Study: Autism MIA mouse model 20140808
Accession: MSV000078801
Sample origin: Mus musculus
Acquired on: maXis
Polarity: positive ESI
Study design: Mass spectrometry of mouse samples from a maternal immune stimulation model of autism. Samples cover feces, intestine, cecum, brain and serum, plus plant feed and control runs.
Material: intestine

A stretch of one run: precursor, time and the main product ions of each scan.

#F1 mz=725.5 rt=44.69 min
mz_values <- c(164.0, 279.3, 327.2, 328.2, 329.2, 422.3, 469.3, 543.9, 588.6, 666.5, 685.4, 685.5, 686.4, 687.5, 688.4, 721.5, 722.5, 725.5)
intensity_values <- c(18, 29, 100, 47, 28, 19, 20, 18, 19, 28, 44, 32, 50, 18, 33, 24, 25, 25)

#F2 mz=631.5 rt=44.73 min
mz_values <- c(162.6, 215.2, 237.1, 250.2, 327.2, 328.2, 328.2, 329.2, 483.3, 568.2, 587.5, 599.7, 612.6, 614.4, 628.9, 629.6, 631.3, 631.5)
intensity_values <- c(22, 34, 26, 21, 67, 22, 23, 20, 23, 21, 21, 24, 27, 22, 20, 44, 23, 100)

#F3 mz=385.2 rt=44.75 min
mz_values <- c(141.1, 141.8, 172.8, 237.1, 257.7, 300.2, 305.1, 313.0, 327.2, 339.4, 343.3, 382.2, 382.3, 383.3, 383.3, 385.1, 385.2, 385.3)
intensity_values <- c(43, 33, 26, 44, 42, 23, 54, 41, 35, 29, 22, 37, 30, 53, 36, 35, 100, 49)

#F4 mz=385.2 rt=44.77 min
mz_values <- c(84.8, 115.1, 128.8, 147.3, 171.0, 193.8, 249.9, 250.1, 282.3, 287.1, 300.2, 321.3, 327.2, 382.4, 383.3, 385.2, 385.3, 385.3)
intensity_values <- c(22, 24, 24, 20, 25, 18, 24, 19, 31, 24, 23, 28, 25, 17, 30, 100, 18, 17)

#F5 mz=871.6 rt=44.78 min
mz_values <- c(142.9, 159.0, 184.1, 227.0, 260.1, 328.2, 428.3, 533.3, 535.3, 553.4, 593.3, 764.7, 867.6, 868.7, 869.5, 871.5, 871.6, 871.7)
intensity_values <- c(20, 23, 27, 58, 22, 21, 21, 28, 21, 27, 47, 21, 44, 46, 26, 23, 100, 25)

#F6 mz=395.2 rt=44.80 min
mz_values <- c(85.7, 133.1, 180.7, 196.1, 242.5, 262.2, 327.2, 328.2, 328.3, 329.2, 330.3, 337.2, 380.3, 393.2, 393.2, 395.2, 395.3, 395.4)
intensity_values <- c(20, 18, 20, 17, 19, 16, 100, 16, 37, 18, 20, 20, 19, 41, 26, 18, 16, 18)

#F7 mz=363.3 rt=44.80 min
mz_values <- c(67.2, 106.1, 142.8, 147.4, 149.0, 159.0, 216.0, 251.2, 252.2, 322.1, 341.2, 361.2, 361.3, 361.4, 361.7, 363.3, 363.3, 363.3)
intensity_values <- c(5, 49, 27, 51, 49, 23, 25, 52, 21, 29, 32, 83, 26, 36, 14, 100, 56, 26)

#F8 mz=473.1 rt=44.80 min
mz_values <- c(116.1, 127.5, 172.1, 173.1, 286.0, 286.1, 319.2, 457.4, 470.3, 470.4, 470.9, 471.1, 471.3, 471.3, 471.4, 473.1, 473.2, 473.3)
intensity_values <- c(30, 38, 36, 34, 34, 28, 29, 28, 66, 29, 29, 84, 31, 68, 29, 100, 35, 57)

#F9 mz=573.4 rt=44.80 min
mz_values <- c(104.1, 149.0, 231.1, 284.3, 305.2, 305.3, 327.2, 439.2, 445.4, 460.3, 507.1, 507.2, 533.0, 557.3, 570.3, 571.4, 573.4, 573.5)
intensity_values <- c(22, 25, 18, 22, 17, 20, 14, 14, 18, 14, 23, 18, 19, 16, 20, 14, 100, 20)

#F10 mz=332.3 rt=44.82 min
mz_values <- c(91.1, 107.2, 107.8, 132.0, 134.1, 136.5, 210.2, 214.9, 240.3, 265.1, 266.0, 301.2, 301.2, 326.0, 328.9, 330.3, 332.3, 332.4)
intensity_values <- c(26, 28, 23, 25, 21, 18, 21, 26, 44, 17, 16, 18, 14, 16, 22, 19, 100, 25)

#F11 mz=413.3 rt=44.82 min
mz_values <- c(130.4, 151.0, 174.6, 182.1, 199.2, 327.2, 343.1, 345.2, 349.4, 360.5, 372.2, 379.2, 379.5, 411.3, 413.1, 413.2, 413.3, 413.3)
intensity_values <- c(35, 33, 24, 27, 24, 37, 25, 30, 24, 37, 32, 23, 24, 43, 32, 24, 100, 63)

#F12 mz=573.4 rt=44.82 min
mz_values <- c(175.1, 176.8, 283.3, 284.2, 371.2, 415.3, 422.8, 476.3, 529.4, 540.8, 560.1, 570.3, 570.4, 570.5, 571.4, 571.5, 571.5, 573.4)
intensity_values <- c(15, 17, 16, 13, 14, 17, 14, 14, 17, 12, 14, 14, 15, 12, 15, 21, 14, 100)

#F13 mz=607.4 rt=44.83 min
mz_values <- c(51.4, 109.1, 178.1, 194.3, 236.4, 250.5, 313.9, 327.2, 328.2, 405.0, 438.2, 497.4, 548.5, 593.5, 604.5, 604.9, 605.4, 607.4)
intensity_values <- c(7, 10, 7, 9, 8, 7, 8, 100, 7, 7, 7, 9, 7, 8, 10, 8, 14, 23)

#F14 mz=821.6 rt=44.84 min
mz_values <- c(56.0, 131.2, 135.1, 164.0, 184.1, 301.4, 421.3, 619.5, 691.5, 758.6, 788.6, 817.9, 818.5, 818.6, 819.6, 819.6, 821.6, 821.7)
intensity_values <- c(14, 18, 15, 26, 43, 15, 37, 14, 15, 14, 14, 14, 18, 25, 16, 24, 100, 42)

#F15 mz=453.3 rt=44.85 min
mz_values <- c(187.0, 231.1, 328.7, 343.2, 357.7, 382.3, 385.2, 409.2, 413.3, 436.4, 450.3, 451.2, 451.3, 451.4, 453.2, 453.3, 453.4, 453.4)
intensity_values <- c(25, 22, 25, 27, 22, 25, 26, 29, 33, 31, 22, 20, 53, 23, 20, 100, 25, 24)

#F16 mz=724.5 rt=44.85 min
mz_values <- c(125.0, 147.1, 157.1, 164.0, 264.2, 279.3, 327.2, 339.3, 349.2, 357.2, 441.2, 534.8, 683.2, 685.4, 686.4, 724.4, 724.4, 724.5)
intensity_values <- c(24, 21, 27, 31, 29, 24, 26, 27, 28, 20, 23, 22, 31, 59, 26, 23, 21, 100)

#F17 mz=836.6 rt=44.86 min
mz_values <- c(147.0, 243.1, 276.2, 327.2, 430.9, 448.8, 650.6, 651.6, 652.6, 654.6, 658.5, 700.4, 702.9, 833.6, 833.7, 834.6, 834.7, 836.6)
intensity_values <- c(58, 29, 32, 29, 32, 44, 31, 32, 50, 39, 32, 29, 30, 53, 69, 58, 100, 63)

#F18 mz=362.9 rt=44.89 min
mz_values <- c(45.1, 77.1, 84.4, 100.5, 159.0, 169.7, 187.1, 197.0, 202.5, 206.6, 227.0, 228.0, 251.1, 263.1, 298.4, 361.1, 361.4, 363.3)
intensity_values <- c(31, 42, 37, 43, 65, 34, 32, 29, 37, 47, 68, 29, 28, 39, 33, 28, 35, 100)

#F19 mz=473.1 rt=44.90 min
mz_values <- c(116.1, 153.0, 172.1, 269.0, 271.0, 316.4, 437.8, 450.3, 470.3, 471.1, 471.1, 471.3, 471.4, 472.8, 473.1, 473.3, 473.3, 473.4)
intensity_values <- c(78, 43, 38, 38, 36, 37, 46, 36, 35, 67, 53, 100, 68, 44, 91, 40, 57, 45)

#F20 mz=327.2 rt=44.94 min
mz_values <- c(74.4, 87.1, 118.7, 161.5, 176.0, 206.2, 228.9, 239.2, 257.1, 278.9, 302.9, 313.9, 325.2, 325.3, 327.2, 327.3)
intensity_values <- c(22, 12, 15, 16, 15, 17, 18, 14, 8, 10, 17, 14, 11, 14, 100, 23)

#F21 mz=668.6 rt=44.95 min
mz_values <- c(227.0, 283.3, 300.3, 301.7, 302.2, 327.2, 358.2, 463.2, 599.2, 609.5, 611.3, 634.4, 635.1, 635.4, 665.5, 666.5, 666.6, 668.6)
intensity_values <- c(29, 36, 31, 45, 31, 51, 27, 27, 31, 26, 32, 28, 26, 30, 32, 30, 42, 100)

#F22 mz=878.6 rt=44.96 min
mz_values <- c(88.8, 147.0, 148.0, 265.3, 271.0, 605.6, 627.5, 628.5, 628.6, 726.5, 732.9, 752.5, 809.7, 810.6, 812.8, 819.6, 853.8, 878.6)
intensity_values <- c(33, 50, 27, 27, 32, 32, 41, 33, 28, 28, 28, 29, 32, 70, 28, 28, 27, 100)

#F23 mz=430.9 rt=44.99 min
mz_values <- c(45.5, 76.5, 89.0, 91.0, 105.1, 128.1, 135.1, 159.0, 227.0, 228.0, 257.2, 295.1, 316.1, 319.3, 390.0, 429.2, 429.3, 431.2)
intensity_values <- c(28, 25, 32, 33, 30, 27, 30, 25, 100, 38, 24, 25, 26, 30, 29, 25, 67, 40)

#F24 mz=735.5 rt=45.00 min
mz_values <- c(135.0, 189.1, 226.9, 327.2, 421.2, 463.2, 543.4, 569.4, 649.5, 657.4, 667.5, 668.5, 669.5, 670.6, 670.6, 733.6, 735.5, 735.5)
intensity_values <- c(32, 42, 29, 44, 29, 35, 40, 36, 30, 30, 32, 66, 40, 32, 47, 100, 57, 72)

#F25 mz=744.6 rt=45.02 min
mz_values <- c(64.6, 110.1, 136.1, 171.1, 199.0, 267.3, 271.0, 305.4, 337.3, 366.6, 537.1, 603.5, 604.5, 605.5, 606.6, 702.6, 742.5, 744.6)
intensity_values <- c(30, 31, 30, 31, 36, 47, 44, 41, 36, 39, 36, 100, 34, 33, 53, 32, 32, 43)

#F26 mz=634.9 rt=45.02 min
mz_values <- c(135.0, 159.0, 160.0, 226.9, 249.5, 295.0, 296.0, 327.2, 362.9, 363.9, 364.9, 430.9, 498.9, 566.9, 598.9, 601.5, 622.0, 632.4)
intensity_values <- c(24, 25, 27, 100, 25, 34, 23, 23, 34, 22, 24, 52, 27, 54, 23, 26, 23, 29)

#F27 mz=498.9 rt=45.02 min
mz_values <- c(58.3, 64.5, 159.0, 160.0, 185.2, 227.0, 227.0, 294.2, 360.9, 362.9, 466.3, 493.8, 496.3, 496.4, 496.8, 496.8, 497.3, 497.3)
intensity_values <- c(18, 15, 65, 17, 24, 100, 15, 17, 18, 25, 19, 17, 26, 24, 19, 17, 17, 19)

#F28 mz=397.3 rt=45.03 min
mz_values <- c(160.1, 175.0, 186.4, 245.1, 260.3, 305.1, 319.3, 327.2, 328.0, 328.2, 361.3, 382.3, 394.4, 395.2, 395.3, 395.3, 397.2, 397.3)
intensity_values <- c(27, 24, 24, 20, 24, 23, 25, 47, 21, 22, 23, 19, 22, 24, 22, 29, 25, 100)

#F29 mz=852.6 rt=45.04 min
mz_values <- c(97.7, 159.0, 184.1, 225.0, 310.0, 398.9, 478.3, 598.5, 784.6, 785.6, 786.6, 786.7, 788.5, 790.6, 848.7, 850.7, 852.6, 852.6)
intensity_values <- c(35, 38, 39, 36, 41, 35, 36, 35, 55, 36, 51, 59, 63, 44, 36, 62, 100, 59)

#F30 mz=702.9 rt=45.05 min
mz_values <- c(159.0, 227.0, 266.3, 298.9, 305.9, 339.3, 364.3, 364.3, 430.9, 462.3, 498.3, 498.9, 550.0, 561.5, 566.9, 617.4, 702.6, 702.9)
intensity_values <- c(45, 100, 30, 45, 38, 47, 48, 29, 60, 34, 38, 31, 37, 38, 64, 33, 59, 32)

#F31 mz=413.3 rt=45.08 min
mz_values <- c(189.1, 199.4, 314.2, 342.2, 344.3, 344.6, 364.2, 371.2, 372.2, 373.2, 410.1, 411.2, 411.3, 412.9, 413.1, 413.2, 413.3, 413.3)
intensity_values <- c(26, 42, 42, 24, 36, 46, 23, 38, 31, 30, 29, 37, 39, 22, 37, 39, 92, 100)

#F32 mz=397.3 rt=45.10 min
mz_values <- c(93.6, 218.2, 235.1, 236.6, 255.7, 262.3, 264.1, 283.2, 310.3, 311.3, 327.2, 354.3, 379.3, 384.3, 394.2, 395.2, 395.2, 397.3)
intensity_values <- c(21, 23, 17, 17, 16, 28, 24, 27, 22, 20, 64, 22, 22, 23, 30, 24, 16, 100)

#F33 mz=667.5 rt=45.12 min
mz_values <- c(327.2, 330.9, 341.3, 362.9, 464.2, 487.4, 501.7, 562.4, 599.4, 601.4, 635.4, 635.9, 660.3, 664.4, 665.6, 667.4, 667.5, 667.8)
intensity_values <- c(100, 55, 55, 49, 46, 52, 56, 62, 60, 85, 70, 54, 55, 67, 54, 63, 68, 54)

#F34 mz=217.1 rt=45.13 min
mz_values <- c(81.4, 105.1, 135.0, 142.8, 165.0, 193.0, 217.1, 217.2, 217.2)
intensity_values <- c(20, 42, 19, 4, 34, 19, 100, 27, 34)

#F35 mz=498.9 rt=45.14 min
mz_values <- c(65.7, 112.0, 121.1, 145.5, 159.0, 160.0, 162.9, 227.0, 295.3, 362.9, 385.2, 428.4, 436.5, 475.4, 495.8, 496.3, 496.8, 497.4)
intensity_values <- c(27, 24, 24, 21, 23, 23, 24, 100, 37, 40, 24, 21, 24, 20, 25, 86, 24, 55)

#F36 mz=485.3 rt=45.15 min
mz_values <- c(158.4, 173.1, 189.0, 216.9, 313.3, 329.2, 353.2, 357.2, 385.2, 392.3, 442.3, 442.4, 464.3, 467.1, 482.5, 483.4, 485.3, 485.3)
intensity_values <- c(9, 20, 17, 12, 22, 18, 13, 24, 16, 18, 11, 19, 20, 17, 13, 14, 15, 100)

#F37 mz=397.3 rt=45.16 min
mz_values <- c(120.7, 134.2, 149.0, 173.8, 204.0, 232.6, 261.1, 265.3, 311.3, 327.2, 327.3, 343.7, 357.1, 379.3, 390.4, 394.3, 397.2, 397.3)
intensity_values <- c(32, 23, 28, 25, 35, 23, 29, 39, 21, 42, 39, 20, 36, 29, 20, 34, 23, 100)

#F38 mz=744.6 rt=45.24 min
mz_values <- c(109.1, 132.7, 147.1, 149.1, 168.0, 184.1, 226.0, 226.9, 265.3, 271.0, 279.3, 342.3, 603.5, 604.5, 657.2, 725.5, 741.5, 744.6)
intensity_values <- c(26, 27, 25, 26, 30, 46, 29, 36, 21, 22, 23, 23, 86, 55, 25, 22, 26, 100)

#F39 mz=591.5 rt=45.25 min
mz_values <- c(171.1, 195.1, 281.6, 385.9, 386.2, 440.2, 490.7, 521.2, 525.3, 559.9, 588.6, 589.2, 589.4, 589.4, 589.5, 591.4, 591.5, 591.9)
intensity_values <- c(38, 40, 35, 34, 32, 39, 33, 42, 44, 35, 41, 31, 65, 100, 36, 70, 35, 96)

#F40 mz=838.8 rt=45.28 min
mz_values <- c(159.0, 184.1, 227.0, 227.0, 363.0, 368.4, 430.9, 431.9, 467.8, 702.8, 770.8, 804.5, 810.4, 810.6, 835.7, 836.6, 836.7, 838.7)
intensity_values <- c(39, 44, 100, 42, 38, 39, 47, 49, 39, 80, 46, 37, 56, 45, 43, 56, 50, 57)

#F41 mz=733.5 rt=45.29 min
mz_values <- c(58.1, 113.3, 184.0, 184.1, 226.9, 243.9, 465.2, 489.2, 525.2, 528.3, 538.8, 575.1, 667.5, 668.6, 729.5, 730.0, 733.5, 733.7)
intensity_values <- c(41, 43, 41, 59, 34, 40, 37, 39, 41, 35, 35, 46, 87, 46, 35, 35, 100, 40)

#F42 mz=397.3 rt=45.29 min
mz_values <- c(180.1, 184.1, 191.9, 260.1, 260.9, 299.1, 327.2, 328.2, 329.2, 346.0, 368.3, 378.3, 379.3, 380.3, 381.3, 395.3, 397.3, 397.4)
intensity_values <- c(34, 42, 29, 16, 40, 19, 30, 25, 57, 32, 27, 37, 26, 20, 43, 38, 100, 29)

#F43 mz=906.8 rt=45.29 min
mz_values <- c(227.0, 244.1, 294.9, 300.4, 362.9, 430.9, 472.5, 538.5, 563.5, 667.5, 770.6, 777.5, 779.5, 780.6, 796.5, 835.7, 896.6, 906.5)
intensity_values <- c(100, 61, 52, 49, 85, 74, 47, 53, 56, 48, 49, 54, 49, 47, 48, 53, 53, 69)

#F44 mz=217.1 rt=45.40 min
mz_values <- c(136.9, 138.1, 165.0, 173.8, 174.1, 199.1, 217.1, 217.2)
intensity_values <- c(11, 21, 23, 3, 16, 20, 100, 28)

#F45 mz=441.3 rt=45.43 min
mz_values <- c(108.6, 191.2, 220.3, 225.2, 238.0, 298.7, 349.5, 365.0, 371.2, 374.1, 435.2, 439.1, 439.3, 441.1, 441.3, 441.3, 441.4, 441.6)
intensity_values <- c(26, 27, 19, 14, 24, 26, 21, 24, 18, 16, 10, 13, 21, 10, 32, 100, 23, 12)

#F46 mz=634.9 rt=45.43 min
mz_values <- c(142.6, 159.0, 180.9, 206.1, 226.9, 353.3, 362.9, 430.9, 453.2, 454.3, 498.9, 499.2, 552.0, 564.7, 598.9, 632.5, 633.1, 633.2)
intensity_values <- c(29, 69, 31, 27, 100, 32, 86, 66, 30, 36, 25, 28, 32, 28, 51, 26, 27, 37)

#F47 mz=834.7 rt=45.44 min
mz_values <- c(226.9, 347.3, 453.8, 566.9, 631.6, 641.4, 650.6, 651.6, 652.6, 690.6, 706.9, 775.6, 778.7, 804.5, 830.6, 830.6, 831.7, 834.7)
intensity_values <- c(72, 31, 31, 30, 38, 29, 67, 51, 31, 29, 30, 43, 34, 47, 39, 36, 34, 100)

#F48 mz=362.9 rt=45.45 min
mz_values <- c(91.0, 94.8, 138.1, 159.0, 159.1, 161.2, 164.1, 227.0, 228.0, 275.1, 302.1, 343.2, 346.4, 360.3, 361.2, 363.2, 363.2, 363.3)
intensity_values <- c(27, 13, 22, 100, 13, 25, 14, 52, 19, 19, 19, 23, 22, 18, 15, 10, 19, 19)

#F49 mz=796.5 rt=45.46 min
mz_values <- c(123.1, 197.2, 227.0, 271.0, 297.3, 302.7, 611.5, 653.5, 653.6, 654.6, 693.5, 733.5, 786.6, 794.6, 794.6, 795.0, 796.5, 796.6)
intensity_values <- c(22, 23, 31, 24, 22, 28, 22, 30, 37, 24, 21, 32, 20, 54, 38, 23, 100, 48)

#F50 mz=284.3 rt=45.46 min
mz_values <- c(98.6, 102.0, 102.1, 127.8, 137.0, 137.8, 185.1, 204.2, 216.9, 217.2, 233.1, 242.1, 249.7, 251.4, 260.4, 272.1, 284.3, 284.3)
intensity_values <- c(29, 22, 27, 18, 25, 25, 29, 28, 25, 25, 21, 28, 25, 23, 29, 26, 100, 47)

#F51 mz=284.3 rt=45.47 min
mz_values <- c(52.5, 97.1, 107.1, 225.1, 225.1, 236.1, 265.1, 266.4, 268.3, 284.0, 284.3, 284.3, 284.3, 284.7)
intensity_values <- c(23, 22, 17, 19, 17, 23, 14, 12, 18, 5, 100, 21, 58, 5)

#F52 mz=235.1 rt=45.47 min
mz_values <- c(93.1, 120.1, 122.1, 161.3, 170.2, 196.9, 209.2, 210.9, 222.8, 233.1, 233.1, 235.1, 235.1)
intensity_values <- c(49, 37, 25, 20, 5, 11, 39, 37, 19, 41, 21, 48, 100)

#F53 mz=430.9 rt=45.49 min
mz_values <- c(55.0, 75.3, 91.0, 108.8, 135.0, 159.0, 159.0, 191.1, 210.6, 227.0, 228.0, 229.0, 231.2, 295.2, 311.3, 321.0, 431.2, 431.3)
intensity_values <- c(9, 8, 8, 8, 10, 18, 10, 9, 8, 100, 8, 8, 8, 8, 8, 9, 17, 9)

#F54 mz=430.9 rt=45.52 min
mz_values <- c(91.0, 149.0, 207.9, 211.0, 215.3, 227.0, 229.0, 244.1, 294.9, 346.0, 363.0, 388.7, 393.3, 411.3, 416.6, 420.3, 430.8, 431.3)
intensity_values <- c(12, 16, 12, 13, 12, 100, 12, 17, 14, 12, 17, 16, 12, 18, 14, 11, 18, 19)

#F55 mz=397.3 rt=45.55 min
mz_values <- c(130.2, 146.0, 259.0, 304.1, 313.2, 327.2, 351.3, 358.1, 361.2, 364.3, 380.3, 381.3, 394.6, 395.2, 397.2, 397.2, 397.3, 397.3)
intensity_values <- c(19, 21, 23, 18, 18, 18, 21, 21, 19, 28, 24, 22, 19, 18, 27, 26, 100, 20)

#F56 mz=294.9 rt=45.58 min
mz_values <- c(47.9, 56.1, 91.0, 117.2, 134.4, 140.5, 152.4, 159.0, 159.1, 170.6, 173.7, 226.9, 227.0, 276.2, 293.2, 295.2, 295.2)
intensity_values <- c(14, 35, 25, 5, 26, 25, 15, 100, 25, 5, 5, 36, 53, 38, 30, 48, 39)

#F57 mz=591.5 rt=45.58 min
mz_values <- c(161.1, 162.1, 184.1, 249.9, 264.3, 323.1, 388.2, 414.1, 489.2, 498.8, 543.1, 555.8, 572.4, 574.8, 588.6, 589.4, 591.4, 591.9)
intensity_values <- c(34, 37, 41, 55, 34, 35, 33, 35, 40, 37, 33, 42, 36, 43, 40, 100, 84, 53)

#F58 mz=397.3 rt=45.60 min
mz_values <- c(141.2, 184.1, 224.0, 259.6, 263.1, 292.4, 295.2, 327.2, 328.2, 329.2, 357.0, 378.1, 379.3, 380.3, 385.3, 395.2, 397.2, 397.3)
intensity_values <- c(22, 25, 21, 31, 35, 19, 22, 19, 30, 20, 28, 22, 26, 30, 22, 17, 23, 100)

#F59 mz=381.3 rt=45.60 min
mz_values <- c(75.6, 107.0, 135.5, 176.0, 184.1, 193.1, 219.0, 242.9, 243.9, 267.1, 291.0, 298.4, 323.3, 338.3, 365.2, 372.3, 381.3, 381.4)
intensity_values <- c(37, 41, 34, 45, 35, 32, 34, 40, 40, 35, 30, 34, 38, 30, 36, 39, 100, 38)

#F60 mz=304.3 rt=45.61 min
mz_values <- c(51.3, 59.8, 74.9, 85.4, 91.1, 92.1, 103.3, 122.6, 159.0, 179.0, 198.7, 212.2, 212.3, 257.2, 259.1, 259.2, 278.9, 304.3)
intensity_values <- c(10, 13, 9, 17, 15, 12, 9, 10, 15, 11, 9, 33, 13, 9, 13, 10, 11, 100)

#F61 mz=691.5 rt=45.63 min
mz_values <- c(264.3, 271.0, 363.6, 365.0, 379.3, 430.5, 441.3, 503.2, 555.3, 556.9, 606.4, 622.6, 663.9, 668.0, 688.8, 689.5, 691.3, 691.5)
intensity_values <- c(15, 18, 22, 23, 19, 24, 21, 19, 17, 20, 19, 16, 20, 22, 18, 100, 18, 37)

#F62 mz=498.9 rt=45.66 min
mz_values <- c(53.4, 102.1, 159.0, 186.0, 226.9, 228.0, 264.2, 294.9, 305.1, 334.2, 408.3, 433.4, 496.3, 496.4, 496.8, 497.3, 497.4, 498.5)
intensity_values <- c(25, 36, 90, 27, 100, 31, 32, 26, 40, 27, 27, 26, 30, 27, 29, 41, 33, 25)

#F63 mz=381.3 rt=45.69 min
mz_values <- c(99.0, 108.1, 133.0, 184.1, 192.6, 194.9, 224.0, 224.2, 264.3, 300.1, 349.2, 363.3, 379.2, 379.2, 379.3, 379.3, 381.3, 381.4)
intensity_values <- c(92, 73, 65, 45, 27, 33, 75, 71, 100, 71, 75, 84, 27, 67, 75, 47, 57, 80)

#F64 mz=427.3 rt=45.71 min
mz_values <- c(132.4, 134.9, 148.4, 154.9, 159.0, 186.4, 199.0, 226.9, 272.5, 288.9, 294.9, 311.3, 345.3, 357.1, 411.2, 424.3, 425.3, 427.3)
intensity_values <- c(13, 15, 17, 20, 18, 15, 17, 100, 16, 22, 15, 16, 12, 13, 13, 16, 16, 49)

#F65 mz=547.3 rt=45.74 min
mz_values <- c(209.0, 220.9, 293.3, 310.2, 414.8, 481.2, 498.4, 507.1, 510.8, 517.2, 544.9, 545.3, 545.4, 545.4, 545.4, 545.5, 547.3, 547.4)
intensity_values <- c(31, 28, 29, 32, 28, 40, 26, 28, 60, 29, 30, 30, 63, 100, 34, 41, 73, 30)

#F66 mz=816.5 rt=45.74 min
mz_values <- c(140.6, 147.0, 173.1, 184.1, 193.1, 233.2, 265.3, 478.8, 634.6, 652.6, 812.6, 812.7, 813.7, 814.6, 814.7, 816.5, 816.7, 816.7)
intensity_values <- c(29, 24, 26, 100, 27, 24, 31, 32, 26, 27, 30, 35, 28, 31, 26, 34, 35, 44)

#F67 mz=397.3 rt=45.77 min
mz_values <- c(75.7, 181.0, 184.1, 197.5, 226.9, 314.2, 319.3, 327.2, 340.2, 356.3, 357.2, 366.3, 379.3, 383.3, 394.2, 395.2, 397.3, 397.4)
intensity_values <- c(39, 33, 45, 41, 33, 47, 41, 47, 38, 41, 33, 35, 36, 38, 34, 39, 100, 34)

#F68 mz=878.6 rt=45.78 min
mz_values <- c(53.2, 101.1, 159.0, 226.9, 371.2, 409.3, 606.6, 628.5, 751.5, 752.5, 770.9, 810.6, 810.8, 811.6, 811.7, 878.5, 878.6, 878.7)
intensity_values <- c(33, 35, 28, 40, 28, 25, 25, 36, 54, 30, 25, 59, 26, 61, 33, 28, 100, 32)

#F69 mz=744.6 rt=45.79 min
mz_values <- c(134.1, 159.0, 180.1, 216.1, 227.0, 229.0, 236.2, 242.9, 273.2, 387.6, 413.3, 475.0, 603.5, 604.5, 606.5, 741.5, 742.6, 744.6)
intensity_values <- c(34, 32, 33, 35, 42, 36, 30, 33, 32, 36, 33, 30, 100, 55, 38, 32, 37, 46)

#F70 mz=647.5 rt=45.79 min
mz_values <- c(53.4, 221.3, 227.9, 237.0, 264.3, 312.0, 335.2, 580.9, 606.0, 614.9, 628.6, 630.6, 631.6, 645.5, 647.4, 647.4, 647.5, 647.5)
intensity_values <- c(39, 33, 36, 34, 78, 48, 40, 35, 44, 40, 62, 45, 36, 46, 56, 81, 100, 36)

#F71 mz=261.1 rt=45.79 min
mz_values <- c(75.4, 86.9, 109.8, 171.4, 181.0, 189.0, 195.7, 217.6, 226.2, 248.1, 259.1, 261.0, 261.0, 261.1, 261.3)
intensity_values <- c(11, 27, 17, 12, 20, 22, 21, 6, 27, 18, 16, 21, 27, 100, 11)

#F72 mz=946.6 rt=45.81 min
mz_values <- c(100.5, 206.1, 227.0, 271.0, 329.2, 348.2, 624.5, 627.5, 627.6, 751.5, 752.5, 784.6, 810.6, 812.6, 836.6, 878.6, 879.6, 946.6)
intensity_values <- c(39, 37, 99, 36, 31, 31, 31, 44, 33, 44, 52, 34, 100, 32, 30, 35, 34, 50)

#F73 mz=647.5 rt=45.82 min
mz_values <- c(219.0, 263.3, 315.2, 382.9, 389.2, 546.3, 628.6, 630.6, 631.7, 644.5, 645.5, 645.5, 645.6, 647.4, 647.4, 647.5, 647.5, 647.6)
intensity_values <- c(31, 38, 36, 38, 30, 33, 65, 30, 34, 37, 88, 69, 40, 69, 66, 100, 72, 35)

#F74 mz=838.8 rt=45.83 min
mz_values <- c(147.0, 159.0, 184.1, 227.0, 294.9, 362.9, 430.9, 554.3, 566.9, 654.6, 657.6, 793.8, 835.6, 835.7, 836.6, 836.7, 838.5, 838.6)
intensity_values <- c(48, 53, 69, 100, 56, 36, 54, 39, 53, 49, 38, 32, 32, 37, 59, 44, 33, 35)
